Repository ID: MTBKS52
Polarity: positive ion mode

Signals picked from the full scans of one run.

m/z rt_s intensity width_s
685.418 978 1.8e1 3
326.873 978 1.4e1 3
170.097 978 1.2e1 5
733.717 978 1.1e1 5
644.606 979 5.9e1 6
617.569 979 4.9e1 5
583.590 979 4.7e1 4
675.642 979 3.9e1 3
704.691 979 3.5e1 3
643.579 979 3.4e1 5
541.558 979 2.6e1 5
468.437 979 2.3e1 4
142.988 979 1.1e1 4
563.520 979 3.8e1 4
687.646 979 2.6e1 4
471.327 979 1.8e1 3
469.913 979 1.7e1 4
105.952 979 1.5e1 7
357.256 979 1.2e1 2
223.985 979 1.2e1 3
615.552 980 3.4e1 10
714.691 980 2.8e1 5
599.528 980 2.6e1 4
397.285 980 1.7e1 5
515.328 980 1.0e1 4
621.600 980 5.7e1 3
649.640 980 4.5e1 6
710.660 980 1.9e1 4
650.649 981 6.8e1 5
635.618 981 4.9e1 5
573.514 981 3.3e1 3
498.901 981 3.1e1 7
492.457 981 2.7e1 5
103.954 981 2.6e1 6
521.466 981 2.4e1 4
393.299 981 1.9e1 5
470.459 981 1.8e1 5
560.511 981 5.9e1 21
619.593 981 5.6e1 11
640.601 981 5.3e1 2
572.517 981 3.6e1 4
559.486 981 2.5e1 4
634.862 981 2.3e1 7
688.672 982 4.7e1 3
666.686 982 4.6e1 5
684.644 982 2.8e1 3
509.487 982 2.0e1 5
647.620 982 5.0e1 22
672.634 982 5.0e1 5
546.496 982 4.8e1 17
549.512 982 4.0e1 7
716.678 982 3.3e1 4
143.958 982 3.1e1 9
505.434 982 1.3e1 4
974.791 982 1.0e1 4
512.509 983 5.9e1 4
609.599 983 5.5e1 7
703.698 983 2.4e1 6
170.101 983 1.5e1 4
660.633 983 6.8e1 18
534.492 983 6.1e1 17
621.612 983 5.8e1 10
565.532 983 5.2e1 5
623.610 983 4.5e1 3
143.068 983 2.9e1 5
665.674 983 2.8e1 7
136.021 983 1.5e1 11
624.621 984 6.6e1 5
704.690 984 3.8e1 6
559.497 984 2.5e1 11
185.112 984 8.1e0 4
593.573 984 6.3e1 13
539.530 984 5.4e1 8
496.484 984 4.7e1 5
551.523 984 4.6e1 4
670.613 984 3.9e1 3
452.299 984 2.0e1 3
697.628 984 1.3e1 4
478.430 984 1.3e1 5
560.502 985 5.4e1 13
556.562 985 4.1e1 4
480.449 985 2.6e1 13
430.904 985 6.4e1 16
644.608 985 6.1e1 25
688.655 985 4.6e1 5
692.704 985 4.4e1 3
566.885 985 2.9e1 11
469.923 985 2.4e1 9
326.869 985 1.4e1 8
265.962 986 6.5e1 4
684.628 986 3.6e1 9
663.661 986 3.4e1 4
541.549 986 3.0e1 3
587.518 986 2.8e1 8
484.485 986 2.7e1 5
511.506 986 2.7e1 7
669.607 986 2.0e1 6
170.095 986 1.4e1 6
607.580 986 6.0e1 7
652.662 986 5.1e1 8
672.633 986 4.4e1 8
837.598 986 3.5e1 4
146.980 986 3.5e1 6
495.458 986 2.1e1 4
466.435 986 2.0e1 3
452.420 986 1.2e1 5
642.584 987 4.6e1 19
687.659 987 2.3e1 7
487.341 987 2.2e1 7
355.278 987 1.8e1 6
602.557 987 6.7e1 17
510.499 987 6.0e1 3
676.654 987 5.6e1 11
649.626 987 3.8e1 11
494.465 987 3.6e1 10
702.687 987 3.4e1 4
523.498 987 2.7e1 9
509.476 987 2.6e1 16
524.515 988 6.3e1 5
574.521 988 5.9e1 7
584.598 988 4.0e1 4
553.542 988 4.0e1 7
641.571 988 2.3e1 3
111.514 988 1.7e1 4
505.451 988 1.4e1 4
619.584 988 4.6e1 5
615.554 988 4.2e1 6
558.499 988 3.2e1 9
102.087 988 2.8e1 2
518.460 988 2.7e1 4
659.634 988 2.5e1 3
530.449 988 2.2e1 6
687.650 988 2.2e1 3
715.670 988 1.4e1 6
635.615 989 4.6e1 10
570.584 989 4.3e1 6
546.486 989 3.9e1 5
575.395 989 2.4e1 3
136.017 989 1.4e1 3
548.503 989 6.7e1 7
662.636 989 6.5e1 4
749.535 989 4.9e1 4
611.602 989 4.0e1 7
532.482 989 3.9e1 7
586.542 989 3.8e1 5
657.603 989 2.6e1 5
401.938 989 2.3e1 7
486.492 989 2.2e1 4
740.680 989 1.7e1 4
630.588 990 6.2e1 13
591.548 990 5.6e1 5
560.514 990 5.2e1 15
525.519 990 3.4e1 3
612.638 990 3.1e1 8
129.984 990 2.3e1 20
619.418 990 1.8e1 3
473.366 990 1.1e1 3
510.489 990 4.4e1 4
506.461 990 3.2e1 7
497.487 990 2.0e1 8
639.530 990 1.7e1 5
745.596 990 1.6e1 3
579.558 991 5.5e1 6
565.541 991 5.4e1 11
705.505 991 4.4e1 3
413.264 991 3.8e1 6
589.543 991 3.7e1 5
511.494 991 3.2e1 5
626.647 991 2.7e1 3
143.065 991 2.4e1 5
527.515 991 2.3e1 6
434.355 991 2.3e1 5
703.585 991 2.0e1 6
421.326 991 1.5e1 5
577.535 991 5.8e1 5
633.609 991 3.9e1 6
521.475 991 2.2e1 6
599.498 991 1.8e1 5
605.579 992 4.8e1 3
616.564 992 6.4e1 4
559.487 992 2.8e1 11
556.466 992 1.9e1 4
186.151 992 1.5e1 10
752.722 992 1.3e1 3
625.513 992 1.3e1 2
610.608 993 6.6e1 6
514.528 993 2.6e1 4
643.589 993 2.6e1 10
689.657 993 2.5e1 5
452.400 993 9.9e0 4
197.975 993 8.1e0 6
157.081 993 6.7e1 23
666.665 993 4.8e1 4
938.711 993 9.6e0 4
656.583 994 5.4e1 4
512.512 994 5.4e1 26
631.582 994 3.7e1 7
549.505 994 3.5e1 7
706.703 994 3.1e1 3
492.450 994 2.4e1 5
